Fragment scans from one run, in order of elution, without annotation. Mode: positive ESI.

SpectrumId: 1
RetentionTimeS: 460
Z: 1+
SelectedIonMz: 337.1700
337.168/1.00
319.159/0.37
259.137/0.32
231.105/0.31
217.090/0.30
273.153/0.28
231.141/0.26
217.125/0.26
203.110/0.26
291.164/0.25
189.094/0.23
235.136/0.23
173.099/0.23
157.103/0.22

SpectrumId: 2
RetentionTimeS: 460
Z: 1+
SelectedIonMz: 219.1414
137.098/1.00
219.141/0.21
159.119/0.07
159.083/0.07
145.103/0.06
173.099/0.05
173.135/0.05
131.088/0.05
191.109/0.03
177.094/0.03
201.094/0.03
201.131/0.03
119.087/0.03
105.072/0.02

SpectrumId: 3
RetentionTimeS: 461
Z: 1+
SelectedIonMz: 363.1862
363.185/1.00
345.174/0.58
299.168/0.37
285.152/0.36
303.163/0.34
243.106/0.33
317.179/0.32
229.126/0.32
257.121/0.31
215.110/0.30
303.127/0.30
243.142/0.29
257.158/0.28
285.116/0.28

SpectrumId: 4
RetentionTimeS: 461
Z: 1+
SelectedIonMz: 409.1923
313.147/1.00
271.137/0.82
285.153/0.80
331.159/0.74
257.120/0.72
317.143/0.69
377.168/0.66
243.105/0.62
229.125/0.62
243.142/0.59
201.095/0.56
299.133/0.56
211.116/0.56
83.050/0.54

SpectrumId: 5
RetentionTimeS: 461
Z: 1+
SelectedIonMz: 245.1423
181.089/1.00
135.082/0.45
153.093/0.37
139.077/0.17
93.071/0.14
199.099/0.13
163.078/0.08
213.115/0.07
107.087/0.07
119.087/0.06
185.099/0.05
157.103/0.05
185.135/0.05
171.119/0.05

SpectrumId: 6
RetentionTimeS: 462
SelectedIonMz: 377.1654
377.164/1.00
271.137/0.29
331.159/0.29
317.143/0.28
299.132/0.25
359.153/0.25
229.126/0.20
257.121/0.19
215.110/0.19
285.116/0.19
345.139/0.19
211.115/0.19
285.153/0.19
157.104/0.18

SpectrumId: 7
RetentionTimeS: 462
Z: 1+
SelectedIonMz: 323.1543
323.153/1.00
245.121/0.56
217.125/0.54
203.110/0.46
263.130/0.42
305.143/0.37
259.137/0.37
231.105/0.36
199.115/0.35
175.114/0.34
121.067/0.33
305.180/0.31
291.127/0.31
189.094/0.31

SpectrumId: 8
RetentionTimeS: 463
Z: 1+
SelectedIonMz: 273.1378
163.078/1.00
135.082/0.79
177.094/0.71
95.087/0.68
107.087/0.67
205.089/0.50
223.100/0.45
241.109/0.44
155.073/0.43
121.067/0.42
167.109/0.41
139.114/0.38
181.089/0.36
121.103/0.35

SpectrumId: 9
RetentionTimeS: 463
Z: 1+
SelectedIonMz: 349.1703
349.169/1.00
303.164/0.30
331.159/0.29
243.142/0.28
271.137/0.26
229.125/0.23
289.148/0.20
285.153/0.19
257.157/0.18
257.120/0.17
171.119/0.17
317.144/0.16
243.105/0.16
215.110/0.16

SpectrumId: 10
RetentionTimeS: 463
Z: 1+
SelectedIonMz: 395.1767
395.178/1.00
317.143/0.59
271.137/0.51
257.121/0.49
215.111/0.47
363.149/0.43
229.126/0.39
345.138/0.38
299.132/0.38
377.162/0.37
285.116/0.35
109.066/0.35
303.127/0.34
243.105/0.34

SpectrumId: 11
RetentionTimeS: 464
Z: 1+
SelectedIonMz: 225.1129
225.114/1.00
165.093/0.65
119.087/0.38
109.103/0.25
137.098/0.25
147.119/0.21
207.141/0.21
123.082/0.20
193.089/0.20
81.071/0.19
121.103/0.18
107.087/0.18
147.083/0.17
95.087/0.16

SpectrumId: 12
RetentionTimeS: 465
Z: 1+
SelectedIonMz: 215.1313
137.098/1.00
119.087/0.94
165.093/0.57
201.115/0.32
147.083/0.21
95.087/0.15
109.103/0.14
91.056/0.10
93.071/0.09
101.025/0.07
57.071/0.06
155.109/0.06
183.105/0.06
197.120/0.06

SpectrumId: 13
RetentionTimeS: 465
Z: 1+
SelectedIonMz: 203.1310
125.098/1.00
97.103/0.78
157.104/0.32
107.087/0.29
83.087/0.28
203.130/0.22
55.055/0.21
135.082/0.20
175.114/0.18
161.099/0.17
119.087/0.16
175.078/0.15
143.087/0.14
69.035/0.12

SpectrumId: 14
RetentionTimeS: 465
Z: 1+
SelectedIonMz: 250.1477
250.147/1.00
190.125/0.32
97.066/0.18
182.052/0.09
69.071/0.08
162.093/0.07
191.133/0.06
162.130/0.06
134.098/0.05
172.114/0.04
57.035/0.02
232.138/0.02
148.113/0.02
94.066/0.02

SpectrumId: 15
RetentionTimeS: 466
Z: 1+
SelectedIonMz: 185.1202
97.103/1.00
55.055/0.75
83.087/0.51
125.098/0.46
107.087/0.32
79.055/0.20
81.071/0.15
67.055/0.14
69.071/0.12
93.071/0.10
55.019/0.07
135.082/0.07
69.035/0.07
83.050/0.04

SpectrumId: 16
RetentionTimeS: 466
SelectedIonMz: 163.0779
105.035/1.00
163.078/0.28
135.082/0.07
107.087/0.06
79.055/0.04
121.103/0.04
93.071/0.03
117.072/0.03
91.056/0.03
145.067/0.03
135.046/0.03
145.103/0.02
121.067/0.02
135.119/0.02

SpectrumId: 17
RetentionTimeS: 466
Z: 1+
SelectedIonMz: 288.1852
239.131/1.00
121.103/0.39
193.125/0.29
203.110/0.29
221.120/0.27
175.114/0.16
101.025/0.09
211.136/0.09
111.046/0.08
137.062/0.07
109.066/0.06
221.086/0.06
185.099/0.05
157.103/0.05

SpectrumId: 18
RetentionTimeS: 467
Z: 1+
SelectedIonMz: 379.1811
379.180/1.00
301.148/0.54
319.159/0.42
241.126/0.39
333.175/0.37
361.169/0.37
287.132/0.36
315.163/0.36
273.152/0.35
199.115/0.33
255.142/0.33
213.130/0.30
347.156/0.30
259.136/0.30

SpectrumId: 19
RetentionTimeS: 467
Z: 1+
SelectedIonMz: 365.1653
365.163/1.00
287.132/0.39
347.154/0.28
245.121/0.28
259.137/0.28
305.143/0.26
241.126/0.23
319.159/0.23
227.110/0.23
273.116/0.22
199.115/0.22
217.125/0.22
213.095/0.21
171.119/0.21

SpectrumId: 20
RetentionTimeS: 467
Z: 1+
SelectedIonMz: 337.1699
337.169/1.00
259.137/0.42
319.159/0.41
217.125/0.39
189.094/0.37
231.141/0.36
245.121/0.32
217.089/0.30
231.105/0.30
273.153/0.29
291.164/0.29
203.110/0.28
277.146/0.27
157.104/0.27

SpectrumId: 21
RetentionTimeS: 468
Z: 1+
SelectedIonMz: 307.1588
307.158/1.00
229.126/0.36
187.114/0.35
247.137/0.33
201.131/0.29
173.099/0.28
247.100/0.28
261.153/0.26
159.119/0.26
289.148/0.25
215.110/0.24
275.133/0.24
201.094/0.23
233.120/0.22

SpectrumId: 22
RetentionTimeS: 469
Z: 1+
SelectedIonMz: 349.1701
349.169/1.00
331.159/0.35
303.164/0.32
243.142/0.25
289.148/0.25
271.137/0.25
229.126/0.22
285.153/0.19
215.110/0.18
257.158/0.18
171.120/0.17
187.115/0.17
317.144/0.17
157.103/0.16

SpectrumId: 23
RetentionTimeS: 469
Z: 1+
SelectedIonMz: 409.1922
331.159/1.00
271.137/0.79
313.148/0.78
173.098/0.69
359.155/0.68
285.153/0.67
299.132/0.63
377.168/0.62
317.144/0.62
391.180/0.61
257.121/0.59
215.110/0.56
107.087/0.55
331.122/0.55

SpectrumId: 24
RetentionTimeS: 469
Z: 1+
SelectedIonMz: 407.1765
407.174/1.00
329.143/0.26
347.153/0.23
375.150/0.21
255.142/0.20
389.161/0.20
287.132/0.19
301.148/0.19
311.132/0.19
241.125/0.18
269.121/0.18
361.171/0.17
283.137/0.17
357.138/0.16

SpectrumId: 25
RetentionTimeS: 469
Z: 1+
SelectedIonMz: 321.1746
321.173/1.00
303.163/0.45
275.168/0.40
215.110/0.35
261.116/0.32
243.142/0.29
201.094/0.26
261.152/0.26
201.131/0.26
173.098/0.25
187.115/0.25
257.158/0.25
233.156/0.24
275.132/0.24

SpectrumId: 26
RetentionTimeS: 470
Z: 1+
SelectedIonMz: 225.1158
165.093/1.00
109.103/0.21
137.098/0.19
225.115/0.06
119.087/0.05
123.082/0.04
207.141/0.03
93.071/0.03
193.089/0.03
147.083/0.03
95.087/0.03
121.103/0.03
161.135/0.03
105.071/0.02

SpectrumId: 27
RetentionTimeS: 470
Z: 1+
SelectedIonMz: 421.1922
421.191/1.00
343.159/0.28
403.179/0.22
389.168/0.21
325.149/0.19
227.111/0.17
315.165/0.17
329.143/0.17
357.175/0.17
241.126/0.17
269.122/0.17
361.170/0.16
315.128/0.16
283.138/0.15

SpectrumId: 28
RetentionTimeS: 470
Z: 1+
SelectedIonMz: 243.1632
133.103/1.00
179.109/0.84
161.098/0.50
151.114/0.38
211.136/0.18
91.056/0.18
119.087/0.13
183.120/0.13
105.072/0.12
143.088/0.11
197.136/0.10
151.078/0.09
137.098/0.09
215.110/0.09

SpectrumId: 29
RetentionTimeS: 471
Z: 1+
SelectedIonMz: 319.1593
319.158/1.00
301.148/0.37
259.137/0.37
273.152/0.33
213.131/0.27
171.119/0.25
241.126/0.25
199.115/0.24
157.104/0.22
231.142/0.21
185.099/0.21
213.095/0.20
255.142/0.20
301.184/0.20

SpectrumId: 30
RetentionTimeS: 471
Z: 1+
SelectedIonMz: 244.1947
226.184/1.00
226.220/0.74
180.177/0.28
163.151/0.17
83.087/0.12
100.077/0.11
81.071/0.10
95.087/0.09
181.161/0.08
86.061/0.08
198.188/0.07
97.103/0.07
107.087/0.07
121.103/0.06

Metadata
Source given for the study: environmental samples
Method: laboratory 16
Material: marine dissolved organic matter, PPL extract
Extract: PPL solid-phase extraction
Project: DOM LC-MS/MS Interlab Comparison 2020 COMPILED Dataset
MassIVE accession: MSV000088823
